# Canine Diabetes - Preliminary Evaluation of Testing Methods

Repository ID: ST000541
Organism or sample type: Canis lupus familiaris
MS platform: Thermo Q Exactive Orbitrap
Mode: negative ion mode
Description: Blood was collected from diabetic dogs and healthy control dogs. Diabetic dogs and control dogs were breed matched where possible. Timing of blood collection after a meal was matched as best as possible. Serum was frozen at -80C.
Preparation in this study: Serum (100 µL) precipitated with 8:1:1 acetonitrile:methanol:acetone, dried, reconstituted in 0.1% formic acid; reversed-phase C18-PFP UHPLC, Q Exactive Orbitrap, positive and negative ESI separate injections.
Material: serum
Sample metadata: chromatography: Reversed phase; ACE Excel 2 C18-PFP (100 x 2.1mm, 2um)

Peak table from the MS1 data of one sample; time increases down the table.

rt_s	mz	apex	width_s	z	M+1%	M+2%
788	504.3050	1.8e5	3	1	30	-
788	700.3051	8.7e4	4	-	-	-
788	361.1632	8.3e4	2	1	25	-
788	712.2612	8.0e4	3	1	36	56
788	130.9361	8.2e4	6	-	-	-
789	266.1509	7.7e4	9	-	-	-
789	279.1962	5.2e5	2	1	19	-
790	118.9268	3.3e5	27	-	-	-
790	297.1527	2.6e5	25	1	19	-
791	224.0926	2.6e5	2	1	13	-
791	295.2275	2.9e5	2	1	21	-
791	99.9254	2.2e5	5	-	-	-
791	266.1030	9.0e4	2	-	-	-
793	614.3460	5.5e5	3	1	35	8
794	118.9236	8.1e4	6	-	-	-
794	146.9659	1.0e5	21	-	-	-
794	277.1806	2.6e5	2	1	18	-
794	119.9469	9.7e4	22	-	-	-
795	452.2782	2.1e5	2	1	26	-
796	526.2933	2.2e5	2	1	33	6
796	271.2277	3.3e5	2	1	17	-
796	552.3303	2.0e5	3	1	27	6
796	313.2383	1.2e5	3	1	19	-
797	90.9331	1.0e5	19	-	-	-
797	112.9986	1.4e5	5	-	-	-
797	99.9254	2.3e5	6	-	-	-
799	96.9693	1.5e5	15	-	-	-
800	590.3460	2.6e5	3	1	37	8
800	300.0668	7.3e4	3	1	26	-
801	112.9986	1.4e5	15	-	-	-
802	530.3017	1.6e5	3	1	29	-
802	608.3177	2.6e5	3	1	26	7
803	612.2607	1.8e5	3	1	42	12
804	528.2727	8.1e4	3	1	26	-
804	311.2225	4.1e5	2	1	20	-
804	145.9416	1.3e5	173	-	-	-
805	96.9693	1.3e5	19	-	-	-
805	269.1309	1.4e5	44	-	-	-
806	107.0361	2.5e5	3	-	-	-
807	552.2031	7.7e4	3	1	32	-
807	520.2653	1.0e5	2	1	26	-
808	102.9332	1.6e5	92	-	-	-
808	122.0360	1.2e5	5	-	-	-
808	478.2938	2.3e5	3	1	27	-
809	116.9619	7.7e4	11	-	-	-
809	100.9607	2.0e5	127	-	-	-
809	217.8538	8.1e4	21	-	-	-
810	113.0242	8.5e4	55	-	-	-
810	174.8870	1.2e5	23	-	-	-
810	155.8656	9.0e4	25	-	-	-
811	99.9254	2.3e5	14	-	-	-
811	212.9106	7.5e4	22	-	-	-
811	309.1738	1.5e5	7	1	17	-
811	295.2275	1.3e5	2	1	20	-
812	345.1317	9.6e4	2	-	-	-
813	772.4752	7.5e4	2	1	39	-
813	297.2432	1.3e5	2	1	24	-
813	688.2612	1.4e5	4	1	31	45
813	680.2483	1.0e5	5	1	59	28
813	676.3059	1.1e5	5	1	37	-
814	480.3045	2.7e5	3	1	26	-
814	598.2899	9.7e4	5	-	-	-
815	568.3519	8.4e4	4	-	-	-
815	634.3327	8.4e4	3	-	-	-
815	99.9254	2.4e5	2	-	-	-
815	638.2771	8.3e4	3	1	40	-
816	528.3095	3.1e5	2	1	28	-
816	295.2276	1.6e5	2	1	23	-
817	92.0249	2.0e5	2	-	-	-
819	146.9659	8.5e4	8	-	-	-
819	116.9634	7.4e4	2	-	-	-
819	353.2001	9.5e4	8	-	-	-
821	319.2275	1.8e5	2	1	20	-
821	96.9693	1.2e5	45	-	-	-
821	313.2383	7.4e4	3	-	-	-
822	92.0250	2.3e5	11	-	-	-
822	116.8942	8.5e4	4	-	-	-
822	616.3617	1.4e5	3	1	40	6
822	116.9635	8.1e4	3	-	-	-
823	311.1684	5.9e5	29	1	21	-
825	638.2765	5.6e5	4	1	41	14
825	714.2765	7.8e4	3	1	41	45
825	634.3334	4.8e5	4	1	34	8
825	556.3172	3.5e5	4	1	30	42
825	506.3200	1.2e5	3	-	-	-
825	706.2642	7.9e4	4	1	55	-
826	112.9986	1.3e5	10	-	-	-
826	98.9389	1.5e5	47	-	-	-
827	526.3512	1.6e5	4	-	-	-
829	319.2275	2.0e5	2	1	24	-
830	616.3617	2.0e5	3	1	35	8
830	119.9469	7.3e4	48	-	-	-
831	362.8751	8.6e4	131	-	-	-
833	112.9986	1.2e5	7	-	-	-
833	99.9254	2.6e5	20	-	-	-
833	189.9314	2.0e5	182	-	-	-
834	165.0406	5.7e5	3	-	-	-
834	313.2383	1.0e5	2	-	-	-
834	89.0240	1.6e5	105	-	-	-
834	297.2431	9.8e4	2	1	25	-
835	555.3492	1.0e5	5	-	-	-
835	554.3457	3.2e5	4	-	-	-
835	387.2151	1.3e5	2	1	20	-
835	116.9617	1.1e5	22	-	-	-
836	182.9001	8.2e4	62	-	-	-
837	116.8946	9.9e4	13	-	-	-
837	747.5657	9.8e4	63	-	-	-
837	231.9314	3.7e5	183	-	-	-
837	187.9417	1.0e5	130	-	-	-
837	466.2931	1.0e5	3	1	36	-
838	552.3667	1.8e5	4	1	33	-
840	116.9628	1.1e5	6	-	-	-
840	592.3618	1.0e5	3	1	33	-
841	260.9160	1.6e5	63	-	-	-
841	112.9986	1.3e5	6	-	-	-
841	291.1601	7.8e4	3	1	13	-
843	212.9107	1.5e5	52	-	-	-
844	91.0297	9.1e4	26	-	-	-
844	116.8948	1.1e5	10	-	-	-
845	99.9254	2.9e5	14	-	-	-
845	622.3335	7.5e4	3	1	42	-
845	626.2764	1.1e5	4	1	40	15
846	291.1602	8.0e4	3	-	-	-
846	116.8947	1.1e5	3	-	-	-
847	299.2589	1.6e5	3	-	-	-
849	148.0516	1.2e5	2	-	-	-
849	361.2051	1.9e5	3	1	22	-
849	116.8945	1.1e5	2	-	-	-
849	120.9964	8.8e4	3	-	-	-
850	102.9329	1.6e5	1	-	-	-
850	319.1912	8.1e4	3	1	24	-
851	116.9621	1.2e5	10	1	7	-
851	271.2278	1.0e5	2	1	20	-
854	98.9389	1.9e5	20	-	-	-
854	116.8955	1.3e5	7	-	-	-
855	299.2589	2.8e5	2	1	20	-
856	99.9254	2.9e5	6	-	-	-
856	117.0605	7.6e4	2	-	-	-
857	480.3094	2.9e5	3	1	24	7
857	293.1788	2.1e5	10	1	18	-
857	102.9327	1.8e5	66	-	-	-
859	325.1840	5.1e5	31	-	-	-
860	153.8684	1.8e5	61	-	-	-
860	116.8950	1.2e5	5	-	-	-
860	299.2589	4.3e5	2	1	26	-
861	98.9389	2.2e5	9	-	-	-
861	155.8656	1.2e5	52	-	-	-
861	326.1873	1.1e5	19	-	-	-
862	99.9254	3.0e5	20	-	-	-
864	116.8948	1.3e5	14	-	-	-
864	169.8340	1.3e5	46	-	-	-
865	870.5471	7.4e4	49	-	-	-
865	116.9622	1.3e5	23	-	-	-
867	98.9388	1.9e5	3	-	-	-
867	636.3492	1.6e5	5	-	-	-
867	640.2921	3.1e5	5	1	37	14
867	558.3329	1.4e5	4	1	26	-
868	117.0602	1.0e5	2	-	-	-
868	116.7950	8.8e4	4	-	-	-
869	580.2345	1.7e5	3	1	34	14
869	548.2967	1.2e5	2	1	29	-
870	185.9159	8.6e4	62	-	-	-
871	875.4935	7.8e4	28	-	-	-
871	174.8634	1.1e5	50	-	-	-
872	827.5639	1.4e5	104	-	-	-
872	167.8366	1.1e5	37	-	-	-
872	256.8461	2.8e5	50	-	-	-
872	98.9389	2.0e5	32	-	-	-
872	199.8508	1.2e5	50	-	-	-
873	509.1240	9.2e4	48	-	-	-
874	174.8869	1.7e5	52	-	-	-
874	91.0297	1.1e5	28	-	-	-
878	708.2802	1.5e5	7	-	-	-
878	559.3369	1.9e5	5	-	-	-
878	213.0152	7.8e4	9	-	-	-
878	626.3218	7.3e4	6	1	32	-
878	561.3334	7.3e4	4	1	25	-
878	508.3343	2.2e5	4	1	30	-
878	92.0066	2.1e5	151	-	-	-
878	203.9393	1.6e5	5	-	-	-
878	716.2921	1.2e5	6	1	35	49
878	205.9372	1.1e5	5	-	-	-
879	668.2883	7.2e4	5	1	43	-
879	558.3332	6.0e5	6	-	-	-
879	92.0250	3.0e5	48	-	-	-
879	560.3305	2.3e5	5	-	-	-
879	638.2980	7.8e4	5	-	-	-
879	709.2837	7.9e4	6	-	-	-
880	92.0249	2.9e5	1	-	-	-
880	109.0406	4.3e5	6	1	6	-
880	145.0518	3.5e5	6	1	9	-
880	122.0360	2.3e5	6	-	-	-
880	120.0567	2.3e5	6	-	-	-
880	163.0624	2.0e5	8	-	-	-
880	132.0566	1.6e5	3	-	-	-
880	121.0520	1.5e5	3	-	-	-
880	134.0359	1.5e5	6	-	-	-
880	118.0409	1.4e5	5	-	-	-
880	148.0516	1.3e5	6	-	-	-
880	205.9661	1.2e5	8	-	-	-
